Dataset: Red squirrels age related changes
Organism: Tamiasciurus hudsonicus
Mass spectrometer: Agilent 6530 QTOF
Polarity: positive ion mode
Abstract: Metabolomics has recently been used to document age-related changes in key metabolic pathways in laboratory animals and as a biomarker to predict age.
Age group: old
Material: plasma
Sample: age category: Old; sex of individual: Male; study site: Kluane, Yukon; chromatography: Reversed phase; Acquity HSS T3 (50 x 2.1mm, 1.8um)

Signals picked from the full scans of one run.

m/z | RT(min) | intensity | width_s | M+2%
200.201 | 20.52 | 8.8e3 | 5 | -
421.221 | 20.53 | 2.0e4 | 5 | -
303.197 | 20.53 | 9.1e3 | 3 | -
205.195 | 20.53 | 8.4e3 | 5 | -
416.264 | 20.53 | 4.0e3 | 5 | -
500.303 | 20.53 | 3.6e3 | 8 | -
263.200 | 20.54 | 7.4e3 | 5 | -
109.065 | 20.54 | 3.4e3 | 4 | -
387.217 | 20.56 | 3.4e3 | 7 | -
383.222 | 20.57 | 7.6e3 | 5 | -
560.335 | 20.59 | 4.3e3 | 6 | -
405.229 | 20.59 | 3.6e3 | 8 | -
277.207 | 20.60 | 2.9e3 | 5 | -
291.199 | 20.60 | 2.9e3 | 7 | -
536.336 | 20.62 | 1.2e4 | 5 | -
287.644 | 20.62 | 3.0e3 | 5 | -
163.076 | 20.62 | 4.6e3 | 7 | -
344.279 | 20.64 | 7.5e3 | 6 | -
309.241 | 20.64 | 6.4e3 | 5 | -
343.240 | 20.66 | 2.8e3 | 7 | -
262.181 | 20.67 | 4.0e3 | 5 | -
347.246 | 20.69 | 5.1e3 | 9 | -
317.212 | 20.70 | 1.4e4 | 5 | -
398.327 | 20.70 | 1.3e4 | 4 | -
339.197 | 20.70 | 8.5e3 | 5 | -
355.226 | 20.70 | 4.8e3 | 5 | -
357.275 | 20.70 | 3.1e3 | 5 | -
318.219 | 20.71 | 4.1e3 | 6 | -
261.221 | 20.71 | 3.4e3 | 5 | -
300.289 | 20.72 | 5.1e3 | 5 | -
289.160 | 20.74 | 7.8e3 | 4 | -
267.181 | 20.74 | 3.2e3 | 5 | -
140.993 | 20.75 | 3.9e3 | 28 | -
371.220 | 20.76 | 4.1e3 | 16 | -
293.211 | 20.77 | 1.2e4 | 9 | -
311.222 | 20.77 | 9.6e3 | 9 | -
345.240 | 20.77 | 6.4e3 | 5 | -
287.237 | 20.78 | 7.2e3 | 8 | -
332.233 | 20.78 | 4.1e3 | 5 | -
538.350 | 20.80 | 4.7e3 | 8 | -
381.262 | 20.81 | 1.3e4 | 9 | -
579.294 | 20.81 | 4.3e3 | 4 | -
57.071 | 20.81 | 4.2e3 | 5 | -
347.223 | 20.81 | 3.4e3 | 6 | -
369.209 | 20.81 | 3.0e3 | 6 | -
299.201 | 20.82 | 5.0e3 | 5 | -
536.335 | 20.83 | 7.0e3 | 5 | -
357.211 | 20.83 | 4.7e3 | 4 | -
269.212 | 20.83 | 3.3e3 | 10 | -
337.239 | 20.84 | 4.1e3 | 6 | -
333.239 | 20.85 | 1.6e4 | 3 | -
267.173 | 20.86 | 1.9e4 | 4 | -
446.349 | 20.87 | 8.6e3 | 5 | -
91.055 | 20.88 | 3.9e3 | 4 | -
447.345 | 20.88 | 2.9e3 | 5 | -
313.145 | 20.88 | 1.3e4 | 4 | -
339.251 | 20.88 | 6.7e3 | 5 | -
413.220 | 20.89 | 5.4e3 | 9 | -
271.242 | 20.89 | 5.1e3 | 4 | -
140.990 | 20.91 | 3.6e3 | 4 | -
325.220 | 20.91 | 3.3e3 | 5 | -
303.232 | 20.93 | 4.4e3 | 5 | -
291.227 | 20.93 | 5.2e3 | 4 | -
269.219 | 20.94 | 4.4e3 | 4 | -
167.013 | 20.95 | 7.4e3 | 94 | -
149.023 | 20.97 | 1.9e4 | 5 | -
387.216 | 20.97 | 1.8e4 | 5 | -
579.294 | 20.97 | 1.4e4 | 3 | -
447.311 | 20.97 | 6.3e3 | 5 | -
347.226 | 20.97 | 4.2e3 | 12 | -
469.295 | 20.98 | 3.3e3 | 4 | -
330.337 | 20.98 | 3.1e3 | 5 | -
337.178 | 21.03 | 1.6e4 | 5 | -
337.230 | 21.03 | 1.3e4 | 6 | -
265.178 | 21.03 | 6.5e3 | 5 | -
293.208 | 21.03 | 3.4e3 | 6 | -
323.208 | 21.04 | 5.4e3 | 4 | -
140.994 | 21.05 | 4.1e3 | 14 | -
515.371 | 21.07 | 1.1e4 | 4 | -
457.368 | 21.07 | 4.0e3 | 4 | -
319.228 | 21.08 | 1.1e4 | 12 | -
237.150 | 21.08 | 7.2e3 | 4 | -
235.166 | 21.08 | 3.9e3 | 5 | -
345.239 | 21.08 | 8.5e3 | 4 | -
305.246 | 21.08 | 7.8e3 | 5 | -
558.319 | 21.08 | 4.0e3 | 5 | -
536.335 | 21.08 | 3.8e3 | 4 | -
381.262 | 21.08 | 3.6e3 | 8 | -
369.211 | 21.09 | 3.0e3 | 6 | -
239.165 | 21.10 | 9.2e3 | 5 | -
363.220 | 21.10 | 2.9e3 | 13 | -
378.242 | 21.12 | 6.5e3 | 6 | -
347.237 | 21.12 | 5.8e3 | 5 | -
302.304 | 21.12 | 4.5e3 | 4 | -
277.211 | 21.12 | 2.8e3 | 8 | -
359.236 | 21.13 | 1.0e4 | 4 | -
391.247 | 21.13 | 7.1e3 | 7 | -
295.172 | 21.13 | 1.0e4 | 4 | -
273.187 | 21.13 | 5.8e3 | 5 | -
289.181 | 21.13 | 2.8e3 | 14 | -
